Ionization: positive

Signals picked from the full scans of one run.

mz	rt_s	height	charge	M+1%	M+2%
423.102	790	7.9e0	-	-	-
353.283	791	1.2e1	-	-	-
350.340	791	6.7e0	-	-	-
128.954	791	6.2e0	-	-	-
115.966	792	1.7e1	-	-	-
100.015	792	1.2e1	-	-	-
156.992	792	9.1e0	-	-	-
428.343	792	6.1e0	-	-	-
457.242	792	3.4e1	-	-	-
137.970	792	1.1e1	-	-	-
140.948	793	7.1e0	-	-	-
526.437	793	2.0e1	-	-	-
492.179	794	1.1e1	-	-	-
590.431	794	8.3e0	-	-	-
458.239	794	8.1e0	-	-	-
138.984	794	7.1e0	-	-	-
532.416	794	1.2e1	-	-	-
101.016	794	8.1e0	-	-	-
102.132	794	7.1e0	-	-	-
141.985	795	3.1e1	-	-	-
570.461	795	1.8e1	-	-	-
971.454	796	8.1e0	-	-	-
641.139	796	1.3e1	-	-	-
527.441	796	7.1e0	-	-	-
313.907	797	7.9e0	-	-	-
917.523	798	4.7e1	-	-	-
112.519	798	2.6e1	-	-	-
987.536	798	8.1e0	-	-	-
270.102	798	4.5e1	-	-	-
491.176	798	4.1e1	-	-	-
448.269	798	3.0e1	-	-	-
537.198	798	2.8e1	-	-	-
154.964	798	1.0e1	-	-	-
680.141	798	7.1e0	-	-	-
158.965	799	2.8e1	-	-	-
536.192	799	2.5e1	-	-	-
141.959	799	2.3e1	-	-	-
102.128	799	1.1e1	-	-	-
541.196	799	4.8e1	-	-	-
291.611	799	1.7e1	-	-	-
